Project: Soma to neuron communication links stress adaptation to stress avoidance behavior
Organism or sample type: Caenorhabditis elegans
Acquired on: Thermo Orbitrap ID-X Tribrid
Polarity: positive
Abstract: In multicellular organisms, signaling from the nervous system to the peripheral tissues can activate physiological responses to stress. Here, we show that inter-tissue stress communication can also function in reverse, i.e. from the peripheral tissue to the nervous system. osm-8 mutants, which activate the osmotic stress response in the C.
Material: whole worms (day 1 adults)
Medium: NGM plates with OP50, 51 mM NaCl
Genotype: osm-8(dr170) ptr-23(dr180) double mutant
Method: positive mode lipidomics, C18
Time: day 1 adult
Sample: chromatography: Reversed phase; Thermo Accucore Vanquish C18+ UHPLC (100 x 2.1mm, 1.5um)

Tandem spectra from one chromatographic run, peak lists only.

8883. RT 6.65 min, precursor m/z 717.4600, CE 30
102.0912,100|123.1170,51|202.1078,71|258.7765,45|352.9292,45|485.2875,57|676.3863,50

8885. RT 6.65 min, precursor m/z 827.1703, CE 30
184.0732,100|185.0764,4

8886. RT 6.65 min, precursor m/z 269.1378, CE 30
67.7422,83|97.0720,86|117.4897,76|134.7569,73|140.3869,100|149.1303,85|180.2974,76

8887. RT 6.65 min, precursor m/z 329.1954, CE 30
59.6971,82|129.5242,100|132.2113,94|187.4128,82|198.7222,94

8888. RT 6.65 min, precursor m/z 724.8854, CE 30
102.9754,85|112.1496,95|113.9127,88|138.1581,96|238.9183,98|644.5026,100

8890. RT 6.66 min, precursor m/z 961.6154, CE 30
166.1594,100|245.1479,50|534.9787,48|943.1359,79

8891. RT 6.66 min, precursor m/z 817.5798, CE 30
102.0815,6|128.9534,6|184.0730,100|185.0760,14|363.0611,6|379.7412,6|392.7224,7|428.9012,6

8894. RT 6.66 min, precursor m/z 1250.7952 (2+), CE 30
184.0731,100|524.3130,32|525.3166,6|665.4550,46|666.4567,19|789.4475,15|790.4586,7|826.5341,9|848.5176,28|849.5379,6

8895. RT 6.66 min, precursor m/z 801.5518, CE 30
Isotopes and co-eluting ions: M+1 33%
184.0731,100|219.1740,45

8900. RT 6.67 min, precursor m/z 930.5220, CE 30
146.9820,32|155.9027,9|184.0734,24|665.4527,100|789.4468,24|848.5255,21

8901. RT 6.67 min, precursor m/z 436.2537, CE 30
54.2897,27|73.5336,23|94.3409,30|96.0103,25|116.2719,23|149.0236,100|178.8081,29|243.5107,25

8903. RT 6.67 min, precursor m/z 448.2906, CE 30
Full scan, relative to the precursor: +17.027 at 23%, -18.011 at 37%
50.8116,40|59.4303,51|64.8773,40|88.1118,100|127.5312,40

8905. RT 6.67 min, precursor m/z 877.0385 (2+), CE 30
166.1590,55|184.0741,23|216.1228,35|693.5120,24|857.5505,43|858.0525,69|858.5500,100|859.0579,50|1549.9631,24|1550.9357,24

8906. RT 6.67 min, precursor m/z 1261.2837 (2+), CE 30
312.1743,5|595.5469,6|600.7236,5|665.4542,100|666.4557,25|789.4464,36|790.4503,16|848.5199,43|849.5232,17|1035.6934,5

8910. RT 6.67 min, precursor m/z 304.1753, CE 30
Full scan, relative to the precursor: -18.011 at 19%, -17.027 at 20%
56.6033,100|64.1937,83|97.0431,84|143.4708,86|170.3053,95|232.5191,87

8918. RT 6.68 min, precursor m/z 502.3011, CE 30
80.0058,76|88.1120,100|208.0822,68|213.8128,82

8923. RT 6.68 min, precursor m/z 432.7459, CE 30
88.1120,100|124.5038,24|341.1785,60

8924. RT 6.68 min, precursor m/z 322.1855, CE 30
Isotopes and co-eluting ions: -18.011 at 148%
64.1207,89|75.7464,85|89.1614,80|111.5718,77|122.5968,100|165.7363,84|175.6766,89

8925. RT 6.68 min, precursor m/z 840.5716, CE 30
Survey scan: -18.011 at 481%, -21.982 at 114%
184.0732,100|185.0771,6

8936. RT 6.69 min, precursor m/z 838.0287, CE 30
184.0732,100|185.0765,5

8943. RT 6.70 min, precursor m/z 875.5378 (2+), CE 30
166.1589,43|216.1237,27|285.1839,13|298.2017,17|367.2599,16|857.5497,100|858.0491,99|858.5514,41|1548.9487,28|1549.9456,25

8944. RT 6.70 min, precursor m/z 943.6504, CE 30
173.1006,10|184.0732,100|300.0133,12|301.0135,18|426.2481,9|524.3155,22|568.7994,10|736.7427,10

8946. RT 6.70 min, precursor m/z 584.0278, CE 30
84.0805,42|89.0598,46|120.0575,100|123.1170,98|133.0863,67|166.1592,50|197.1161,29|202.1075,42|216.1234,27|388.8654,29

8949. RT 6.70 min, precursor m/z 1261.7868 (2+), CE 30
369.7103,33|463.3462,33|665.4575,100|743.5087,36|849.5453,40|1014.5898,38|1432.2599,38|1663.6481,37|1982.2803,38

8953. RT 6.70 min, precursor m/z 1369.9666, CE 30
184.0735,100|224.1042,32|338.6625,28|431.2570,26|535.4995,24|644.7538,28|1082.5182,31|1266.5632,30|1365.9580,31

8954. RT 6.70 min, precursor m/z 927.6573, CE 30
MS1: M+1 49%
102.0920,48|184.0729,100|225.0483,43|320.9814,44|479.1561,56|523.3898,42

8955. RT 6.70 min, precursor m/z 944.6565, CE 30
184.0721,100|221.1486,21|294.3649,24|524.3138,31

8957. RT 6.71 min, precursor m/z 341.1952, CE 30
57.0077,85|72.7826,93|78.9081,100|156.9081,80|171.4527,88

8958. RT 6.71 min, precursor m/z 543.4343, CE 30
59.0603,55|88.1119,51|195.2472,41|208.9982,50|330.8777,40|341.3236,100|342.3283,96|343.3297,73|543.4329,71

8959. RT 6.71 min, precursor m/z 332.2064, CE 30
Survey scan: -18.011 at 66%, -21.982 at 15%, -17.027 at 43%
88.1124,100|97.0645,63|125.9179,59|169.0860,71|318.2462,64
